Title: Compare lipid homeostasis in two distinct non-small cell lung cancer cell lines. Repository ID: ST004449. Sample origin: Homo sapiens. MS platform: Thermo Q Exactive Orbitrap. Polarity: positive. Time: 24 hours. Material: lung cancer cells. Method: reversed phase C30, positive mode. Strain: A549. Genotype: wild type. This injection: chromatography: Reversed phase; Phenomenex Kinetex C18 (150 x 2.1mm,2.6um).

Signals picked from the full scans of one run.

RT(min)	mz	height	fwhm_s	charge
32.82	971.8929	2.0e5	8	-
32.83	697.5881	2.4e5	24	-
32.83	440.3580	2.3e5	28	-
32.83	497.4385	2.0e5	13	-
32.84	1057.9678	3.3e5	40	-
32.86	1042.9490	1.1e6	277	-
32.86	941.8554	3.8e5	11	-
32.86	1311.1894	3.5e5	50	-
32.86	789.6127	3.4e5	12	-
32.86	777.7196	3.1e5	43	-
32.86	1014.9459	3.0e5	24	-
32.86	847.6548	2.9e5	114	-
32.86	1008.9635	2.5e5	19	-
32.86	1020.7782	2.0e5	34	-
32.87	271.2200	1.4e6	648	-
32.87	366.3728	1.3e6	586	-
32.87	442.3372	3.4e5	53	-
32.87	606.4682	3.2e5	43	-
32.87	716.6922	3.2e5	181	-
32.87	674.5055	2.7e5	45	-
32.87	484.2699	2.6e5	30	-
32.87	275.1639	2.6e5	45	-
32.87	457.2410	2.0e5	10	-
32.89	645.6290	8.2e5	10	-
32.89	715.6333	2.7e5	41	-
32.89	542.3900	2.5e5	10	-
32.89	384.2742	2.4e5	37	-
32.89	239.1487	2.2e5	23	-
32.89	665.0123	2.0e5	9	-
32.90	561.9167	3.7e5	6	1
32.90	817.7205	2.0e5	9	-
32.90	674.6200	1.9e5	15	-
32.91	548.4264	3.2e5	8	-
32.91	1007.8628	3.1e5	6	-
32.91	525.4698	2.6e5	32	-
32.91	433.3304	2.5e5	70	-
32.91	677.6922	2.2e5	71	-
32.91	565.5374	2.2e5	39	-
32.93	565.9115	4.7e5	27	-
32.93	772.7285	3.5e5	33	-
32.93	490.3843	3.3e5	18	-
32.93	622.6325	3.1e5	38	-
32.93	349.2367	2.2e5	9	-
32.93	716.6367	2.0e5	7	-
32.94	1000.8738	3.0e5	14	-
32.94	606.9704	2.4e5	20	-
32.97	251.0621	2.2e5	9	-
32.98	408.2856	2.7e5	64	-
32.98	635.4891	2.5e5	18	-
33.00	736.5425	2.3e5	24	-
33.00	734.6960	2.1e5	11	-
33.00	442.3009	2.0e5	5	-
33.01	996.9121	2.3e5	27	-
33.03	726.6107	2.0e5	12	-
33.04	905.6988	2.7e5	54	-
33.04	941.8548	2.4e5	11	-
33.04	802.7030	2.3e5	45	-
33.04	763.7044	2.3e5	40	-
33.04	815.7788	2.0e5	23	-
33.08	696.6465	2.7e5	14	-
33.08	998.9229	2.7e5	19	-
33.08	466.3798	2.5e5	24	-
33.11	519.4052	4.7e5	11	-
33.11	695.6444	2.7e5	6	-
33.11	553.5006	2.0e5	27	-
33.13	781.6926	2.7e5	50	-
33.13	327.0778	2.1e5	47	-
33.13	679.6701	2.1e5	40	-
33.13	606.9703	2.0e5	23	-
33.14	646.6334	4.1e5	23	-
33.14	577.9488	2.8e5	10	-
33.16	728.7027	5.0e5	11	-
33.16	664.5104	3.0e5	9	-
33.16	743.7205	2.9e5	71	-
33.16	1044.9557	2.6e5	16	-
33.16	1312.1926	2.6e5	86	-
33.16	741.7035	2.6e5	23	-
33.16	724.7298	2.5e5	11	-
33.17	709.6127	3.5e5	50	-
33.17	1014.9477	3.2e5	14	-
33.23	1014.9144	2.6e5	3	-
33.23	674.5915	2.6e5	51	-
33.23	710.5173	2.5e5	74	-
33.24	791.7347	2.4e5	37	-
33.24	492.3317	2.2e5	14	-
33.24	815.7789	2.0e5	10	-
33.28	369.3835	1.1e6	421	1
33.28	1311.1891	2.8e5	29	-
33.28	796.7110	2.2e5	12	-
33.30	952.8885	2.4e5	52	-
33.31	411.0465	5.3e5	49	-
33.31	757.6978	2.9e5	36	-
33.33	695.6443	2.6e5	25	-
33.33	1041.9282	2.4e5	10	-
33.38	221.2011	5.1e5	38	-
33.38	551.2405	3.2e5	29	-
33.38	1014.9134	2.4e5	11	-
33.38	461.1933	2.2e5	26	-
33.40	384.2072	2.1e5	48	-
33.40	1020.7781	2.1e5	7	-
33.41	1005.8574	9.3e5	80	-
33.41	1044.9556	2.1e5	11	-
33.42	715.6341	2.0e5	7	-
33.44	217.0179	4.7e5	55	-
33.44	425.2145	3.8e5	100	-
33.45	253.2385	6.1e5	30	-
33.45	269.2108	2.0e5	13	-
33.45	281.2697	2.0e5	31	-
33.50	716.6370	2.1e5	22	-
33.53	736.5429	2.4e5	38	-
33.55	724.7293	2.2e5	28	-
33.55	492.3320	2.1e5	14	-
33.57	720.6085	3.9e5	42	-
33.57	518.2596	2.5e5	48	-
33.57	817.7216	2.1e5	18	-
33.58	754.7391	6.2e5	66	-
33.58	483.2716	2.8e5	17	-
33.60	577.4473	3.0e5	11	-
33.64	1006.8607	5.9e5	92	-
33.64	726.6112	2.4e5	29	-
33.65	383.2037	7.4e5	280	-
33.68	715.6339	2.2e5	6	-
33.70	760.7203	2.3e5	6	-
33.70	498.3632	2.1e5	8	-
33.72	764.6779	3.2e5	100	-
33.74	755.7420	3.6e5	25	-
33.74	750.6885	3.2e5	7	-
33.74	734.6957	2.0e5	35	-
33.77	1311.1889	2.2e5	51	-
33.78	679.5755	4.9e5	63	-
33.78	441.2974	3.5e5	68	-
33.78	897.6546	3.1e5	35	-
33.78	646.6306	3.0e5	5	-
33.78	739.7468	2.3e5	78	-
33.78	427.2091	2.1e5	9	-
33.78	679.6692	2.0e5	21	-
33.80	708.6091	1.2e6	88	-
33.81	548.9281	2.2e5	10	-
33.81	408.3104	2.0e5	84	-
33.82	519.9070	2.0e5	23	-
33.87	725.6085	1.2e6	134	-
33.90	743.7202	2.1e5	57	-
33.97	646.6302	3.2e5	6	-
33.98	517.2560	5.6e5	98	-
33.98	1021.8311	4.0e5	35	-
33.98	680.5789	2.7e5	10	-
33.98	859.6842	2.6e5	37	-
34.01	467.2622	2.6e5	112	-
34.01	409.1984	2.3e5	32	-
34.02	962.7361	2.0e5	14	-
34.04	399.1777	4.7e5	97	-
34.04	443.1828	3.7e5	65	-
34.04	734.6956	2.0e5	14	-
34.05	720.5112	2.1e5	27	-
34.07	715.6334	2.1e5	23	-
34.10	606.9701	2.4e5	20	-
34.10	760.7206	2.3e5	33	-
34.11	719.6069	8.9e5	69	-
34.11	441.1883	2.4e5	78	-
34.11	970.8897	2.1e5	14	-
34.14	710.7131	7.8e5	81	-
34.15	742.5788	2.9e5	60	-
34.17	567.2145	3.5e5	46	-
34.17	457.2714	3.2e5	51	-
34.25	499.2455	2.4e5	36	-
34.25	297.0822	2.0e5	19	-
34.27	741.5782	9.0e5	88	-
34.31	1008.9639	2.4e5	42	-
34.31	788.7228	2.0e5	6	-
34.35	727.7136	6.9e5	61	-
34.40	226.9514	4.0e5	55	-
34.41	695.5486	2.7e5	4	1
34.43	1022.8347	3.0e5	59	1
34.43	477.1675	2.3e5	27	-
34.50	242.9253	2.4e5	40	-
34.51	715.6341	2.0e5	16	-
34.56	534.2334	2.4e5	39	-
34.56	1015.9213	2.1e5	20	-
34.60	726.7107	1.1e6	86	-
34.60	791.7347	4.1e5	10	-
34.60	382.3161	4.1e5	80	-
34.60	799.7394	3.3e5	26	-
34.60	519.4052	2.4e5	9	-
34.61	755.5693	3.0e5	19	-
34.61	459.1567	2.5e5	29	-
34.71	533.2301	6.0e5	61	-
34.71	811.7036	5.0e5	22	-
34.77	729.6710	5.5e5	9	-
34.79	815.7352	3.9e5	41	1
34.79	478.4027	2.0e5	6	-
